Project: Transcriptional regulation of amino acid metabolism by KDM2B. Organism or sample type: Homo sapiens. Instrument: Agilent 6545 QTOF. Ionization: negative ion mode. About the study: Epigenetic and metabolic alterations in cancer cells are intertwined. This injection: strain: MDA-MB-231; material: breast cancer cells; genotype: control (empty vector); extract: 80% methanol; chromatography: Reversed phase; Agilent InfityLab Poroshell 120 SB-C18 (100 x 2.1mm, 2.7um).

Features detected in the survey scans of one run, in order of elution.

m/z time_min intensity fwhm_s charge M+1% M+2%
270.913 1.46 4.8e5 6 - - -
421.007 1.46 4.8e5 5 1 15 -
346.977 1.46 4.0e5 3 - - -
380.988 1.47 1.0e6 4 1 13 32
250.928 1.47 3.9e5 5 - - -
112.039 1.48 4.0e5 6 - - -
190.017 1.48 3.9e5 6 - - -
146.045 1.49 7.7e6 5 1 5 1
204.003 1.49 9.7e5 4 - - -
585.929 1.49 4.0e5 11 - - -
197.807 1.50 6.0e5 6 - - -
152.882 1.50 5.8e5 6 - - -
195.810 1.50 4.7e5 6 - - -
268.801 1.50 4.2e5 5 - - -
150.886 1.51 5.7e5 6 - - -
102.955 1.53 1.7e6 12 - - -
160.841 1.53 1.0e6 5 1 3 104
506.155 1.53 5.6e5 5 1 21 -
145.013 1.54 1.1e7 5 - - -
101.023 1.54 2.9e6 5 1 4 -
202.972 1.54 1.1e6 4 - - -
224.954 1.54 8.4e5 4 - - -
166.995 1.54 6.4e5 5 - - -
116.070 1.54 4.4e5 3 - - -
264.973 1.54 4.0e5 4 - - -
204.969 1.54 3.9e5 5 - - -
588.074 1.56 8.1e5 5 1 21 8
492.077 1.56 7.0e5 4 1 19 -
514.058 1.56 5.2e5 4 1 13 -
346.056 1.57 3.7e7 4 1 10 2
404.015 1.57 5.1e6 4 1 9 29
693.119 1.57 2.5e6 4 1 22 6
414.043 1.57 2.1e6 4 1 13 -
444.033 1.57 1.6e6 4 1 9 3
715.100 1.57 1.2e6 4 1 29 7
461.973 1.57 9.0e5 4 1 12 58
466.015 1.57 7.4e5 4 1 10 -
472.001 1.57 5.2e5 4 1 13 30
382.032 1.57 4.9e5 5 1 9 38
773.059 1.57 4.5e5 3 1 26 36
112.984 1.60 3.9e7 6 1 2 -
187.072 1.60 1.0e6 4 - - -
134.046 1.60 8.2e5 7 - - -
226.978 1.60 6.8e5 4 - - -
362.050 1.61 3.6e6 3 1 11 -
328.058 1.62 6.4e6 3 1 10 4
653.141 1.62 2.3e6 3 1 24 -
364.035 1.62 1.4e6 3 - - -
386.017 1.62 1.0e6 3 - - -
675.122 1.62 7.4e5 3 - - -
396.045 1.62 5.3e5 3 - - -
404.053 1.63 2.2e6 7 - - -
657.125 1.63 8.1e5 3 1 25 -
669.135 1.63 7.1e5 3 1 25 -
635.144 1.64 5.2e6 8 1 25 9
942.228 1.64 9.1e5 5 1 43 15
342.053 1.64 5.8e5 7 1 14 -
261.073 1.64 5.2e5 6 - - -
711.138 1.64 4.9e5 4 1 21 -
390.039 1.64 4.6e5 6 1 18 39
667.133 1.64 4.3e5 5 1 22 -
484.019 1.64 4.1e5 8 1 17 -
306.076 1.65 1.8e8 6 1 11 4
613.161 1.65 3.4e7 5 1 26 10
338.067 1.65 1.3e7 6 1 12 4
920.243 1.65 2.8e6 4 1 46 19
272.089 1.65 1.4e6 6 1 16 -
645.150 1.65 1.3e6 5 1 29 9
304.061 1.65 1.2e6 6 - - -
354.061 1.65 1.1e6 6 1 10 4
322.072 1.65 9.9e5 6 1 13 -
231.062 1.65 9.7e5 5 1 8 -
1073.786 1.65 6.0e5 3 2 89 -
336.051 1.65 4.4e5 8 - - -
643.171 1.65 4.2e5 5 1 35 -
174.040 1.67 1.8e7 6 1 7 1
481.125 1.67 6.3e5 4 1 24 -
130.050 1.67 4.6e5 6 - - -
969.184 1.68 3.1e6 4 1 39 18
187.041 1.69 1.2e7 6 1 6 -
694.129 1.69 4.4e5 5 1 23 -
89.023 1.70 2.2e8 6 1 3 -
540.052 1.70 8.4e5 6 1 19 -
119.034 1.70 5.2e5 5 - - -
179.055 1.70 5.0e5 5 - - -
662.103 1.71 6.4e6 6 1 24 5
186.044 1.71 3.0e6 6 - - -
87.007 1.71 9.9e5 20 - - -
698.079 1.71 7.2e5 5 1 29 45
135.029 1.71 6.2e5 7 - - -
173.025 1.71 5.8e5 7 - - -
506.155 1.71 4.8e5 5 1 22 -
201.037 1.72 2.4e6 5 1 6 4
148.042 1.72 4.2e5 6 - - -
147.029 1.74 5.3e6 5 - - -
217.082 1.74 1.5e6 3 1 8 -
364.035 1.74 7.2e5 5 1 13 28
245.047 1.74 7.1e5 3 1 8 -
386.017 1.74 4.3e5 5 1 14 39
157.011 1.75 1.8e6 6 - - -
129.018 1.75 5.8e5 6 - - -
401.016 1.76 9.3e5 8 1 12 -
520.086 1.76 7.1e5 4 1 17 -
148.979 1.76 5.5e5 6 - - -
303.034 1.76 4.5e5 5 - - -
191.019 1.77 4.9e7 6 1 7 1
167.020 1.77 2.0e6 4 1 5 -
111.007 1.77 1.4e6 6 1 5 -
248.978 1.78 1.3e6 6 1 8 31
405.029 1.78 6.8e5 4 1 13 -
259.007 1.78 5.5e5 6 1 8 -
217.016 1.79 7.0e5 4 - - -
270.960 1.79 4.6e5 6 - - -
527.971 1.81 6.1e5 12 1 12 4
154.927 1.81 4.6e5 10 - - -
507.139 1.82 1.5e6 5 1 22 3
102.955 1.82 6.6e5 9 - - -
92.926 1.83 8.3e5 9 - - -
94.923 1.83 6.3e5 9 - - -
168.066 1.85 2.6e6 4 1 9 -
468.129 1.88 8.2e6 6 1 18 3
490.111 1.88 9.5e5 5 1 18 3
290.089 1.90 2.7e6 7 1 13 2
196.022 1.91 2.3e6 8 1 7 -
185.993 1.92 2.7e6 8 - - -
481.977 1.92 4.2e5 47 - - -
128.034 1.93 1.8e8 5 1 5 1
279.060 1.93 8.0e6 5 1 9 1
164.011 1.93 1.8e6 6 1 6 34
226.011 1.93 1.8e6 5 1 6 -
430.083 1.93 7.7e5 5 1 17 -
247.994 1.93 7.4e5 5 - - -
232.027 1.93 5.2e5 5 1 6 -
257.078 1.95 1.1e7 4 1 12 1
187.990 1.96 9.3e5 7 - - -
197.807 1.97 1.5e6 7 1 3 49
195.810 1.97 1.2e6 7 1 3 -
288.877 1.97 8.3e5 8 1 5 94
422.088 1.98 8.4e6 9 1 16 3
173.008 1.98 2.3e6 5 - - -
444.070 1.98 1.3e6 9 1 16 3
160.060 2.00 2.0e6 5 - - -
378.098 2.02 2.9e6 5 1 14 5
521.984 2.02 6.6e5 58 - - -
217.119 2.04 2.3e6 4 1 10 -
485.101 2.04 8.5e5 5 1 17 8
611.144 2.07 2.0e7 6 1 26 9
115.002 2.07 5.4e6 7 1 4 -
633.126 2.07 2.2e6 6 1 24 9
399.101 2.07 1.1e6 5 1 15 -
256.043 2.07 8.8e5 6 1 12 -
286.033 2.07 4.1e5 6 - - -
188.055 2.08 7.9e7 6 1 8 1
377.120 2.08 1.7e6 4 - - -
144.065 2.08 1.2e6 6 - - -
170.045 2.08 7.2e5 6 1 8 -
210.037 2.08 4.4e5 6 - - -
208.028 2.09 9.5e5 6 1 8 -
246.015 2.09 8.3e5 7 1 7 -
318.077 2.09 7.4e5 5 - - -
151.025 2.12 9.6e5 4 1 4 -
362.103 2.12 6.2e5 5 1 12 -
432.125 2.12 4.6e5 4 1 20 -
180.066 2.13 1.3e7 5 1 10 -
279.039 2.13 1.9e6 5 1 9 32
289.067 2.13 1.8e6 5 1 11 -
383.122 2.13 1.8e6 4 1 21 3
243.062 2.13 1.7e6 5 1 10 -
361.141 2.13 9.0e5 4 - - -
238.025 2.13 6.6e5 6 - - -
196.060 2.13 4.4e5 5 1 8 -
320.062 2.15 2.9e7 6 1 12 2
302.052 2.15 3.5e6 6 1 11 2
248.054 2.15 1.2e6 6 1 10 -
240.051 2.15 4.0e5 6 - - -
342.044 2.16 3.0e6 6 1 12 2
260.024 2.16 5.5e5 6 - - -
117.018 2.18 1.3e7 5 1 5 1
641.134 2.18 4.0e5 5 1 26 9
218.066 2.20 5.2e5 6 - - -
148.006 2.21 6.7e5 6 1 4 -
246.017 2.24 4.4e5 5 1 10 -
325.065 2.24 4.4e5 5 1 10 -
303.084 2.24 3.9e6 5 1 11 2
147.029 2.24 3.9e5 8 - - -
197.807 2.27 1.5e6 6 - - -
195.810 2.27 1.2e6 6 1 2 -
199.804 2.27 7.2e5 6 - - -
92.927 2.27 3.9e5 34 - - -
342.074 2.32 8.2e5 4 1 11 4
320.092 2.33 9.4e6 4 1 12 4
773.197 2.34 3.9e5 5 1 30 13
130.050 2.35 6.6e6 5 1 6 1
88.039 2.35 7.7e5 5 - - -
321.049 2.43 5.6e5 5 1 11 -
383.114 2.44 4.8e6 4 1 15 4
419.092 2.44 9.3e5 4 1 15 33
197.807 2.45 8.0e5 6 1 3 51
195.810 2.45 6.3e5 6 1 2 -
175.041 2.51 4.0e5 52 - - -
130.086 2.52 2.2e6 6 1 7 -
218.066 2.53 2.5e6 5 1 9 1
200.056 2.53 1.7e6 5 1 8 -
190.071 2.57 6.7e5 5 - - -
161.045 2.63 7.6e5 6 1 7 -
252.088 2.64 5.3e5 5 1 14 -
159.010 2.65 4.4e5 140 - - -
197.807 2.69 1.7e6 9 - - -
195.810 2.69 1.4e6 9 1 2 -
199.804 2.69 8.3e5 9 - - -
378.098 2.76 2.0e7 5 1 15 4
400.079 2.76 1.0e6 5 1 15 4
757.202 2.76 5.4e5 4 1 33 13
259.130 2.77 4.1e5 4 1 14 -
103.039 2.84 5.6e5 6 - - -
292.140 2.87 9.0e5 17 1 13 2
320.092 2.91 7.7e5 4 1 11 -
197.807 2.92 1.8e6 60 - - -
195.810 2.92 1.5e6 60 - - -
199.804 2.92 9.2e5 60 - - -
162.022 2.93 5.5e5 5 - - -
267.074 2.98 1.9e7 5 1 11 1
303.050 2.98 2.5e6 5 1 11 31
535.155 2.98 7.8e5 3 1 25 4
312.095 2.98 6.4e5 4 - - -
335.061 2.98 5.2e5 4 1 9 2
282.084 3.00 1.6e6 4 1 10 1
259.130 3.00 4.6e5 4 1 11 -
664.119 3.04 1.2e6 5 1 25 6
249.055 3.04 4.8e5 4 - - -
192.033 3.07 5.2e6 5 1 6 4
360.087 3.12 2.0e6 4 1 15 5
200.056 3.26 8.5e5 5 1 8 -
202.071 3.26 5.1e5 5 1 8 -
131.034 3.37 1.1e6 5 1 6 -
348.088 3.37 1.0e6 4 1 12 3
202.108 3.39 6.1e5 5 1 10 -
115.039 3.48 4.2e6 7 1 5 -
147.967 3.58 1.4e6 5 - - -
392.114 3.58 4.7e5 4 1 14 4
462.067 3.61 5.1e5 4 1 15 4
174.955 3.69 4.0e5 44 - - -
192.033 3.70 1.6e6 4 1 6 -
190.928 3.70 5.0e5 40 - - -
202.108 3.72 5.7e5 5 1 10 -
245.114 3.80 4.7e5 4 1 11 -
378.098 3.81 8.3e5 4 1 14 3
164.071 3.83 1.1e7 5 1 10 -
232.058 3.83 6.2e5 5 1 11 -
101.004 3.83 5.4e5 171 - - -
145.030 3.83 4.9e5 169 - - -
218.030 3.83 4.4e5 4 - - -
177.020 3.84 8.0e5 164 - - -
489.129 3.90 1.5e6 4 1 20 4
131.034 4.05 5.7e5 5 1 6 -
217.119 4.06 6.5e5 4 - - -
244.130 4.10 9.2e5 4 1 11 -
432.108 4.11 2.0e6 5 1 18 3
541.161 4.12 7.6e5 4 1 26 3
326.125 4.14 8.3e5 8 1 17 2
279.135 4.14 3.9e5 4 1 14 -
131.034 4.26 4.5e5 5 1 7 -
201.123 4.31 1.5e6 4 1 11 -
235.108 4.34 7.2e5 4 - - -
481.108 4.37 4.9e5 4 1 19 8
187.108 4.38 3.9e5 4 - - -
231.135 4.41 6.2e5 4 1 11 -
432.108 4.42 4.9e5 4 1 17 4
491.183 4.49 3.9e5 4 1 24 -
259.130 4.51 1.6e6 4 1 12 -
91.002 4.52 4.2e6 697 1 2 1
218.103 4.54 8.0e7 5 1 9 1
437.214 4.54 1.3e7 3 1 19 3
254.080 4.54 5.1e6 5 1 10 30
197.807 4.54 2.1e6 38 - - -
195.810 4.54 1.7e6 50 1 2 -
199.804 4.54 9.2e5 56 - - -
378.945 4.54 9.0e5 5 1 13 95
286.091 4.54 8.7e5 5 1 12 -
146.081 4.54 5.8e5 5 - - -
332.097 4.54 5.6e5 4 1 13 -
244.099 4.54 5.4e5 5 - - -
316.080 4.54 5.1e5 5 - - -
459.196 4.54 5.0e5 3 1 14 -
281.099 4.54 4.9e5 5 1 12 -
445.199 4.54 4.6e5 3 - - -
245.114 4.57 8.5e5 4 1 11 -
195.031 4.58 8.5e5 211 - - -
360.087 4.59 4.0e5 5 1 13 4
491.183 4.68 5.6e5 4 1 21 3
231.044 4.69 4.1e5 6 1 11 -
251.104 4.86 5.6e5 4 1 14 -
236.093 4.89 1.3e6 4 1 12 1
117.054 4.99 8.7e5 5 - - -
203.082 5.02 1.4e7 4 1 11 -
407.172 5.02 2.5e6 3 1 23 3
271.070 5.02 6.3e5 4 1 13 -
239.059 5.02 6.0e5 4 1 11 28
249.088 5.02 5.6e5 4 1 12 -
243.044 5.02 4.1e5 4 1 9 -
145.050 5.03 9.6e5 5 1 7 -
197.807 5.13 9.0e5 35 - - -
235.108 5.16 7.0e5 5 1 13 -
199.804 5.17 4.7e5 34 - - -
181.050 5.21 2.4e6 4 1 10 -
195.810 5.21 7.7e5 35 - - -
265.119 5.25 5.1e5 4 1 14 1
293.115 5.36 1.4e6 4 1 15 2
190.054 5.38 4.0e6 4 1 8 5
375.171 5.50 8.6e5 4 1 15 3
176.038 5.58 1.9e6 4 - - -
229.155 5.59 9.5e5 4 1 12 -
342.088 5.64 2.9e6 4 1 13 4
332.059 5.64 6.4e5 4 1 12 32
259.130 5.64 5.9e5 4 - - -
525.166 5.78 5.2e5 4 1 24 3
129.055 5.80 2.7e7 6 1 7 1
259.130 5.92 7.2e5 4 - - -
525.166 6.01 5.7e5 4 1 26 4
178.050 6.03 1.5e6 4 1 10 -
96.968 6.10 5.1e5 6 - - -
252.087 6.19 4.7e5 4 1 14 -
165.018 6.19 6.5e5 5 1 9 -
129.055 6.22 2.3e7 5 1 7 1
96.959 6.22 5.5e5 273 - - -
651.293 6.23 7.4e5 4 2 66 -
440.133 6.33 1.7e6 4 1 20 3
219.562 6.33 4.1e5 4 1 3 -
407.193 6.34 4.0e5 4 1 21 2
263.140 6.40 6.6e5 4 1 16 1
232.119 6.42 5.0e6 4 1 11 -
268.095 6.42 1.3e6 4 1 10 34
146.081 6.42 8.7e5 4 - - -
278.124 6.42 2.4e6 4 1 12 2
121.028 6.48 4.8e5 7 1 7 -
192.066 6.68 2.9e6 4 1 11 -
188.092 6.72 9.1e5 4 - - -
159.065 6.78 4.5e5 6 1 9 -
327.135 6.80 8.9e5 4 1 20 -
455.098 6.96 6.6e5 4 1 20 4
243.171 7.15 2.1e6 4 1 12 -
165.018 7.15 8.0e5 5 1 8 -
168.988 7.29 1.7e6 8 1 4 -
212.979 7.30 1.2e6 8 1 5 -
131.070 7.49 4.4e5 5 1 6 -
289.102 7.77 4.4e6 5 1 17 -
369.069 7.77 5.1e5 5 1 18 35
522.239 7.77 4.1e5 4 1 22 3
333.092 7.78 5.0e6 5 1 18 4
405.251 7.82 1.2e6 4 1 24 3
165.054 7.86 5.4e5 4 1 9 -
277.156 7.90 2.2e6 5 1 15 1
392.166 8.02 7.1e5 3 1 19 4
277.156 8.04 4.6e5 4 1 14 -
209.045 8.06 2.0e6 4 1 11 -
682.773 8.42 4.7e5 4 2 76 -
202.108 8.47 1.7e6 5 1 10 -
173.081 8.47 1.4e6 7 1 8 -
357.215 8.54 3.9e5 4 1 19 -
171.065 8.67 1.9e6 5 1 9 -
236.093 8.73 9.4e5 5 1 13 -
371.230 8.73 4.2e5 5 1 16 -
333.092 8.82 5.5e5 5 1 16 -
121.028 8.93 4.2e5 7 1 9 -
442.267 9.16 8.4e5 4 1 22 4
144.065 9.23 7.9e5 5 - - -
379.097 9.24 8.9e5 5 1 20 -
640.177 9.33 5.5e5 12 1 30 9
307.113 9.54 1.0e7 6 1 16 4
351.102 9.55 2.0e6 5 1 17 -
229.134 9.55 4.4e5 6 1 17 -
333.092 9.84 5.3e5 5 1 16 -
553.272 9.89 4.8e5 5 1 27 6
187.097 9.95 4.8e6 6 1 10 -
353.049 10.05 1.8e7 5 1 21 4
171.102 10.13 4.7e5 7 1 10 -
454.112 10.15 9.0e6 4 1 22 7
454.112 10.45 5.2e5 5 1 21 8
298.943 10.52 2.9e6 5 1 4 -
174.955 10.68 7.9e5 658 - - -
96.968 10.72 4.0e5 3 - - -
214.145 10.77 5.4e5 5 1 13 -
454.112 10.78 6.6e5 5 1 20 8
365.118 10.82 4.0e5 4 1 19 -
96.959 10.83 4.5e5 28 - - -
264.991 10.85 6.6e5 35 - - -
308.998 10.88 4.5e5 109 - - -
190.928 10.89 9.5e5 484 - - -
146.938 10.90 4.7e5 478 - - -
454.112 10.94 1.7e7 4 1 21 7
476.093 10.94 4.8e5 4 1 22 7
296.998 10.94 3.9e5 21 1 7 -
201.113 11.06 6.7e5 5 1 11 -
365.118 11.09 1.3e6 5 1 18 -
201.113 11.25 1.8e6 4 1 11 -
723.429 11.35 8.5e5 5 1 38 11
365.118 11.40 4.6e5 4 1 19 -
341.004 11.41 4.5e5 94 1 10 -
373.011 11.75 4.5e5 140 1 11 -
291.007 11.80 4.7e5 20 - - -
